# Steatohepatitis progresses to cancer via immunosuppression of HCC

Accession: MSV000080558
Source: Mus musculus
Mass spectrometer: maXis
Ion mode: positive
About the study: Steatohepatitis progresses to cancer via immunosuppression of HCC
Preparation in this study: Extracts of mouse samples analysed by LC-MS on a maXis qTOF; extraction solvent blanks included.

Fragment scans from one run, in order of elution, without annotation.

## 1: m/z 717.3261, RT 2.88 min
(368.2182,100); (253.1547,46); (140.0711,42); (160.0434,36); (225.1603,31); (350.1195,22); (369.2216,18); (116.0705,9); (351.1178,8); (254.1569,7)

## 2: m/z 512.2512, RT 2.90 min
(213.1234,100); (397.1857,42); (512.2506,36); (510.3293,33); (116.0724,25); (217.1360,25); (369.1909,24); (214.1251,20); (250.1198,18); (326.2039,15)

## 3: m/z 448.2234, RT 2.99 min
(448.2213,100); (294.1815,49); (446.2170,44); (116.0740,41); (88.0356,40); (428.2117,38); (160.0411,37); (213.1254,32); (120.0823,32); (87.0541,31)

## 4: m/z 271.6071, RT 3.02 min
(160.0432,100); (106.0649,34); (114.0376,30); (116.0727,16); (193.0963,14); (143.0841,10); (194.1069,10); (254.1671,9); (214.0560,8); (98.0633,8)

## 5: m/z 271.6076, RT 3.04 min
(160.0429,100); (193.0993,39); (106.0667,27); (179.1452,9); (79.0517,8); (114.0368,7); (76.0399,7); (162.0415,7); (254.1780,7); (161.0453,6)

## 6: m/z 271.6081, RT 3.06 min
(160.0417,100); (114.0353,27); (106.0649,23); (148.0752,13); (163.0843,11); (176.0708,10); (191.0800,10); (107.0655,7); (193.0982,7); (254.1765,7)

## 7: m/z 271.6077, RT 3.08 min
(160.0427,100); (193.0968,34); (106.0646,31); (114.0368,20); (148.0763,15); (191.0831,10); (161.0430,8); (118.0662,7); (91.0570,7); (176.0704,7)

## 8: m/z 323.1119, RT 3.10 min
(160.0438,100); (106.0667,31); (114.0534,22); (163.1065,22); (296.1084,21); (161.0920,20); (114.0378,19); (146.0268,18); (323.1117,18); (143.0817,13)

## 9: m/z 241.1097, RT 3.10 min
(86.0964,100); (219.1466,59); (133.0304,38); (160.0415,34); (192.1083,32); (106.0639,29); (164.0689,29); (209.0859,28); (115.0205,25); (147.0914,20)

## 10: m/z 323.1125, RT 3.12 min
(160.0431,100); (106.0649,36); (114.0372,32); (296.1057,21); (114.0550,19); (279.0766,16); (163.1086,15); (146.0268,14); (201.0678,10); (161.0490,10)

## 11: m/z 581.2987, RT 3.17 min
(385.2190,100); (522.7556,80); (265.1554,77); (120.0817,70); (581.2955,65); (578.3143,41); (213.1264,37); (161.0926,36); (160.0424,35); (121.0826,33)

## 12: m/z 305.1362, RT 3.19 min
(305.1382,100); (116.0701,28); (86.0970,19); (299.1704,16); (161.0877,16); (160.0446,13); (286.1200,13); (199.9885,13); (132.1022,12); (303.1999,12)

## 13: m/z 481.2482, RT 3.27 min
(305.2112,100); (481.2509,98); (287.1986,40); (306.2153,21); (269.1914,16); (356.2427,12); (159.0287,11); (215.1423,10); (126.0221,9); (160.0420,8)

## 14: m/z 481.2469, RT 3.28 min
(305.2106,100); (481.2514,51); (287.2006,33); (269.1915,14); (160.0434,13); (215.1402,11); (306.2145,10); (437.2209,7); (116.0719,6); (97.0659,6)

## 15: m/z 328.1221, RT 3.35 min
(160.0438,100); (106.0642,40); (163.1103,29); (125.0744,25); (114.0541,21); (272.0607,20); (268.1489,18); (201.0657,16); (146.0615,16); (105.0325,15)

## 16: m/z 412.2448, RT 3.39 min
(196.1326,100); (168.1388,43); (412.2415,24); (116.0735,14); (227.1183,13); (197.1378,13); (213.1226,11); (398.1737,9); (394.2373,9); (160.0413,9)

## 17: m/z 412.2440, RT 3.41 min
(196.1353,100); (168.1402,68); (412.2445,34); (197.1354,27); (227.1169,19); (160.0451,10); (116.0731,10); (410.2113,9); (394.2391,8); (213.1195,8)

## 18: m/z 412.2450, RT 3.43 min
(196.1332,100); (168.1404,42); (197.1384,22); (412.2440,19); (290.0240,12); (227.1218,12); (169.1434,9); (209.1073,8); (394.2383,8); (398.1767,8)

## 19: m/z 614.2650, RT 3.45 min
(462.2669,100); (520.2695,52); (463.2668,41); (337.2540,35); (498.2876,33); (536.2344,33); (534.2183,29); (480.2756,28); (502.2596,27); (484.2500,24)

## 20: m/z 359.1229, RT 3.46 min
(160.0423,100); (324.1352,33); (333.0895,24); (87.0262,23); (114.0376,22); (106.0662,20); (174.0571,17); (259.0702,9); (337.1253,9); (162.0402,9)

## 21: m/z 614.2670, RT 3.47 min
(462.2674,100); (337.2495,53); (498.2889,53); (520.2678,45); (536.2385,44); (480.2816,31); (484.2473,29); (463.2703,26); (502.2619,25); (148.0036,24)

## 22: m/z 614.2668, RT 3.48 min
(462.2665,100); (498.2878,53); (337.2522,42); (520.2687,38); (463.2693,27); (480.2739,22); (484.2485,22); (502.2548,20); (536.2351,17); (148.0023,16)

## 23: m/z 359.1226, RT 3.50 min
(160.0431,100); (324.1379,35); (333.0898,24); (106.0651,20); (337.1272,18); (174.0569,11); (161.0453,9); (325.1436,8); (115.0209,7); (191.0835,7)

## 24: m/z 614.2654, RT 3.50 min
(462.2681,100); (498.2867,57); (536.2333,56); (520.2696,53); (337.2544,51); (463.2694,42); (480.2781,32); (395.2555,24); (502.2599,23); (537.2413,21)

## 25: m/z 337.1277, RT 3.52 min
(160.0420,100); (174.0579,38); (114.0380,31); (333.0878,29); (106.0631,17); (279.1167,17); (173.0710,16); (324.1363,15); (146.0621,15); (280.1316,14)

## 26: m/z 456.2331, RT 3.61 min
(116.0701,100); (341.1696,33); (342.1753,10); (313.1745,10); (456.2325,9); (117.0725,9); (182.1219,9); (214.1065,6); (160.0396,6); (421.1827,4)

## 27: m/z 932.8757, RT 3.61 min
(462.2679,100); (498.2877,36); (337.2519,26); (673.2520,26); (324.1389,21); (463.2672,17); (674.2466,17); (464.2649,12); (480.2687,11); (208.0676,10)

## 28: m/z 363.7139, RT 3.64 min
(116.0717,100); (120.0803,21); (247.1422,14); (240.1716,14); (155.0802,12); (163.1247,12); (215.1201,11); (336.1875,11); (147.0842,11); (163.0843,11)

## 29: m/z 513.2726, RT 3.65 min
(213.1248,100); (462.2646,31); (478.2592,22); (126.0213,20); (480.2744,19); (337.2541,13); (214.1306,13); (353.2429,13); (208.0662,12); (460.2595,12)

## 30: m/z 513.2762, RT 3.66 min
(213.1247,100); (480.2750,45); (478.2590,42); (462.2628,36); (353.2490,26); (126.0226,25); (460.2506,24); (145.1030,17); (208.0659,17); (496.2757,15)
